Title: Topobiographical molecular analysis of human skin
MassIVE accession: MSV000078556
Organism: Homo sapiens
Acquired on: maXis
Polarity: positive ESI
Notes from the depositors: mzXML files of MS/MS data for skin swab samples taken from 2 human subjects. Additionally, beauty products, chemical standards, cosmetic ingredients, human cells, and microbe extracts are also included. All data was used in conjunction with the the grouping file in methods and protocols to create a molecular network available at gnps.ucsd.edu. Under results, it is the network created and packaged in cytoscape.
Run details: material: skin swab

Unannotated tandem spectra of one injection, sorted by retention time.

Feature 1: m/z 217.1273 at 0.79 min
> 40 %: 204.1556	197.0066	189.1173	187.0288	171.0888	165.0525	155.0159	133.0217	117.0583	111.0750.

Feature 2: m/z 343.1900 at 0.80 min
> 40 %: 163.0749	105.0336. 10–40 %: 341.2136	164.0802. ≤ 10 %: 340.7001	340.2046	273.1721	249.1724	145.0690	106.0343.

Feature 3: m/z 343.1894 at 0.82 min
> 40 %: 163.0756. 10–40 %: 341.2000	340.6965	249.1608	164.0777	105.0338. ≤ 10 %: 340.2044	272.1006	250.1683	227.1515.

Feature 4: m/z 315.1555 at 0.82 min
> 40 %: 149.0600. 10–40 %: 150.0623	105.0350. ≤ 10 %: 313.0298	299.0556	263.2048	241.1104	223.1034	195.0637	163.0714.

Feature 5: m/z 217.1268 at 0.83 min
> 40 %: 215.1078	214.9679	188.9234	187.0207	183.0937	182.0851	157.1023	131.9780	125.0547	123.0198.

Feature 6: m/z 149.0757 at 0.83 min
> 40 %: 105.0332. 10–40 %: 137.0670	132.0054	113.0598	106.0397	105.9639	85.9028. ≤ 10 %: 140.0697	127.0054	107.0514.

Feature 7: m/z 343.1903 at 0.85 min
> 40 %: 163.0751	105.0336. 10–40 %: 164.0781. ≤ 10 %: 340.7022	239.0833	157.0811	106.0355.

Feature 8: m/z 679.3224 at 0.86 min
> 40 %: 365.1360	337.1048. 10–40 %: 366.1384. ≤ 10 %: 367.1374	365.0862	339.1129	338.1069.

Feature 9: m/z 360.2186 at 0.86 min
> 40 %: 163.0752. 10–40 %: 164.0774	105.0340. ≤ 10 %: 343.2030.

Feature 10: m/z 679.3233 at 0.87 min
> 40 %: 365.1349	337.1052. 10–40 %: 366.1402	338.1048. ≤ 10 %: 465.3710	367.1350.

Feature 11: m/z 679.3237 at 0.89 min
> 40 %: 365.1364	337.1026. 10–40 %: 366.1363	338.1039. ≤ 10 %: 673.6457	518.6601	367.1436	360.1758	339.1239	137.0205.

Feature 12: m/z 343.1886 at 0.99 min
> 40 %: 163.0749. 10–40 %: 164.0780	105.0332. ≤ 10 %: 317.6687	280.2213	172.9428	106.0343.

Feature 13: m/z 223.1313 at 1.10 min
> 40 %: 166.0856	120.0803. 10–40 %: 186.0757	177.0993	167.0899	165.0558	149.0646	121.0840	111.0457	103.0551.

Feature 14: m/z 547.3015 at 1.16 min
> 40 %: 205.0973	188.0709. 10–40 %: 337.1039	206.0990	189.0727	146.0607	144.0807	118.0653. ≤ 10 %: 170.0604	147.0629.

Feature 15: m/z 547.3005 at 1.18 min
> 40 %: 205.0970	188.0706	146.0598. 10–40 %: 337.1040	206.1017	189.0728	144.0813	118.0664. ≤ 10 %: 233.0778	159.0902.

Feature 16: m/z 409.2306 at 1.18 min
> 40 %: 205.0966	188.0701	146.0588. 10–40 %: 144.0820	143.0694	132.0759	118.0642	117.0683. ≤ 10 %: 309.1515	277.0621.

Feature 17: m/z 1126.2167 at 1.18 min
> 40 %: 922.0046	205.0970	188.0708. 10–40 %: 924.0223	790.0175	206.1017	189.0771	146.0602. ≤ 10 %: 923.0486	922.9999.

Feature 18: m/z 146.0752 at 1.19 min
> 40 %: 144.0812	118.0646. 10–40 %: 119.0676	117.0588	114.9726	105.0317	91.0489. ≤ 10 %: 129.0549	127.0560	115.0558.

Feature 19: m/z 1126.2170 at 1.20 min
> 40 %: 922.0118	205.0957	188.0712. 10–40 %: 789.9871	206.0996	189.0702	147.0610	146.0630. ≤ 10 %: 816.6386	409.8706.

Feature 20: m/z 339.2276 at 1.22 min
> 40 %: 337.1033	188.0699. 10–40 %: 206.1008	205.0990	189.0741	163.0733	146.0585	144.0821	118.0640. ≤ 10 %: 217.0777.

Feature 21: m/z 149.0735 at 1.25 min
> 40 %: 130.0097	105.0327. 10–40 %: 139.0104	134.0278	132.0008	128.0214	123.0087	119.0890	113.0619	97.9926.

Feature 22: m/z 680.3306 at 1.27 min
> 40 %: 365.1345	337.1051. 10–40 %: 366.1393	338.1096. ≤ 10 %: 467.0321	445.1414	367.1323	339.0626	297.0864	275.9378.

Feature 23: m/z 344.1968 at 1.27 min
> 40 %: 163.0757	105.0337. 10–40 %: 165.0806	164.0773. ≤ 10 %: 330.1598	278.0025	239.0863	157.0848	106.0379	104.0508.

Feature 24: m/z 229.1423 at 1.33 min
> 40 %: 183.1133. 10–40 %: 118.0868. ≤ 10 %: 227.1720	217.0689	211.1078	184.1141	155.1161	149.0607	138.0892	105.0348.

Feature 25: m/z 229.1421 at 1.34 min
> 40 %: 183.1129	118.0863. 10–40 %: 184.1164	149.0610. ≤ 10 %: 211.1068	189.0464	155.1192	138.0914	121.1001	105.0327.

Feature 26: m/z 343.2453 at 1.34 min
> 40 %: 183.0996. 10–40 %: 163.0755	105.0327. ≤ 10 %: 184.1026	164.0781	106.0354.

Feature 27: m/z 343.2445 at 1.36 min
> 40 %: 183.0991. 10–40 %: 184.1014	163.0752	105.0329. ≤ 10 %: 164.0795.

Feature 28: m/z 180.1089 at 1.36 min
> 40 %: 171.0854	143.1060. 10–40 %: 178.1400	169.7937	161.9992	134.0417	124.0496	119.0218	118.0499	108.9834.

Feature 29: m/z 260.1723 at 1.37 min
> 40 %: 180.0899. 10–40 %: 217.0771	199.0671	181.0889	181.0516	171.0833	144.0602	143.1035	132.1029	107.0863.

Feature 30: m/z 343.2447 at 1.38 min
> 40 %: 183.0991	163.0753. 10–40 %: 184.1015	105.0329. ≤ 10 %: 164.0791.

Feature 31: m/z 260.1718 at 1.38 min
> 40 %: 180.0894. 10–40 %: 245.0780	243.0317	242.0237	217.0762	211.1025	199.0650	171.0834	156.9948	143.1080.

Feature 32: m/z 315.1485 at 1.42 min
> 40 %: 149.0595	105.0336. 10–40 %: 150.0632. ≤ 10 %: 310.0258	258.9003	248.0939	208.0746	196.1425	189.1310	106.0380.

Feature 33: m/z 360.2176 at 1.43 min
> 40 %: 163.0749. 10–40 %: 164.0763	105.0324. ≤ 10 %: 248.0833	243.1366	232.0831	220.0256	180.0823	113.0725	106.0361.

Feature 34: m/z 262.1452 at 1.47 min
> 40 %: 245.0934	159.0892. 10–40 %: 246.0953	203.0761	144.0773	143.1061	143.0659	132.1036	132.0794	115.0535.

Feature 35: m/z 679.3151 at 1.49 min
> 40 %: 365.1360	337.1028. 10–40 %: 366.1399. ≤ 10 %: 399.0786	367.1420	363.0717	363.0376	339.1263	338.1043	253.0475.

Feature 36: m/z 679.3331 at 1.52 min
> 40 %: 365.1355	337.1072. 10–40 %: 366.1408	338.1058. ≤ 10 %: 565.6171	367.1425	363.1930	343.1459	339.1155	219.1006.

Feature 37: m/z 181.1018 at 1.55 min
> 40 %: 179.0643	159.9687	141.9596	141.0526	97.9680. 10–40 %: 165.0895	163.9382	156.1120	127.0726	125.9634.

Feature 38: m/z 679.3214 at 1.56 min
> 40 %: 365.1327	337.1041. 10–40 %: 366.1406. ≤ 10 %: 465.0535	449.1016	434.1280	367.1502	338.1699	338.1074	143.1119.

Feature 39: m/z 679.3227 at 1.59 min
> 40 %: 365.1360	337.1053. 10–40 %: 366.1382	338.1093. ≤ 10 %: 567.8988	496.7153	367.1433	339.1141	225.0409	199.0940.

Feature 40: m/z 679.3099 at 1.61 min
> 40 %: 365.1360	337.1053. 10–40 %: 366.1383	338.1091. ≤ 10 %: 405.7190	367.1318	351.1136	339.1046	326.9885	105.0286.

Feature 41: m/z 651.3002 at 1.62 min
> 40 %: 337.1045. 10–40 %: 339.1110	338.1075.

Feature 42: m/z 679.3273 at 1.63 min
> 40 %: 365.1356	337.1067. 10–40 %: 366.1369	338.1071. ≤ 10 %: 615.9304	513.0966	263.1435	233.0776	199.0266	110.0736.

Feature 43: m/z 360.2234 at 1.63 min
> 40 %: 163.0747	105.0327. 10–40 %: 164.0790. ≤ 10 %: 262.1124	199.0574	165.0836	161.9207	118.0499	107.0328	106.0376.

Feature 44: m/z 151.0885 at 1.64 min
> 40 %: 149.0580	105.0336. ≤ 10 %: 139.0479	135.1118	134.9570	126.0420	125.0557	113.9642	108.0348	105.0693.

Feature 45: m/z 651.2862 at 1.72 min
> 40 %: 337.1060. 10–40 %: 339.1072	338.1099. ≤ 10 %: 560.6863	496.5641	413.1127	335.1857	265.8270	167.0303	159.0093.

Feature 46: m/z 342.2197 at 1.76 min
> 40 %: 163.0747. 10–40 %: 164.0771	105.0332. ≤ 10 %: 317.3039	162.8429	156.0787	147.0801	110.0723	106.0366	95.0472.

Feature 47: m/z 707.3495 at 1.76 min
> 40 %: 365.1353. 10–40 %: 367.1467	366.1386	105.0326. ≤ 10 %: 507.5004	501.9973	389.4266	326.1692	279.0178	198.1020.

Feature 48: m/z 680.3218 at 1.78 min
> 40 %: 365.1365	337.1061. 10–40 %: 367.1380	366.1389	338.1074. ≤ 10 %: 678.1734	675.3494	562.9250	402.6572	339.1102.

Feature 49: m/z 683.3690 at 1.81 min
> 40 %: 365.1371	338.1082	337.1048. 10–40 %: 542.4212	503.9951	487.0189	367.1371	366.1412	137.0577	110.0695.

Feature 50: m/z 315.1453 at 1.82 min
> 40 %: 149.0589	105.0328. 10–40 %: 150.0622. ≤ 10 %: 313.1563	236.0831	221.1329	137.0640	109.0664	106.9485	106.0368.

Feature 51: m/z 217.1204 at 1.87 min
> 40 %: 144.0811. 10–40 %: 145.0836	143.0719	130.0646. ≤ 10 %: 197.0122	184.0537	167.1126	142.0603	116.0612	115.0536.

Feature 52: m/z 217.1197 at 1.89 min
> 40 %: 144.0806. 10–40 %: 145.0823	132.0796. ≤ 10 %: 185.1006	173.1057	145.1120	143.0729	129.0570	127.0536	113.0978.

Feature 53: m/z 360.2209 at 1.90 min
> 40 %: 163.0749. 10–40 %: 343.1523	105.0338. ≤ 10 %: 341.9314	301.1736	227.0661	217.0892	164.0766	160.9860	151.0635.

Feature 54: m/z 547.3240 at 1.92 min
> 40 %: 338.1138	337.1055	136.0753. 10–40 %: 423.1954	365.1396	276.1315	223.1057	156.0829	129.1012	113.0725.

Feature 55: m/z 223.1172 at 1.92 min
> 40 %: 221.1625	213.0540	207.1379	206.0805	205.0841	182.9618	153.0002	111.9779	97.9691	97.0992.

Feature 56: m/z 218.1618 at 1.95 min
> 40 %: 183.1016. 10–40 %: 184.1062	165.0943	155.1059	99.0437. ≤ 10 %: 210.1130	161.0618	139.0316	125.0961	125.0611.

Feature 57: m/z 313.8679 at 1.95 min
> 40 %: 149.0588. 10–40 %: 150.0623	105.0343. ≤ 10 %: 297.1333	295.8256	263.1460	257.0770	237.1383	187.1050	159.0671.

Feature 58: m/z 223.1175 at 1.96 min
> 40 %: 221.0750	207.1349	207.0973	205.0828	180.1209	165.0602	145.0976	141.9609	122.0053	105.0714.

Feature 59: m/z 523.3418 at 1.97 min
> 40 %: 409.2385	341.2074	337.1035	324.9997	226.1552	129.1022	116.0714. 10–40 %: 520.2430	489.5537	317.1679.

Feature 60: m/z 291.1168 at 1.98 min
> 40 %: 139.0388	123.0440. 10–40 %: 207.0657	165.0542	147.0430	140.0430. ≤ 10 %: 273.0745	249.0773	163.0376	115.0578.
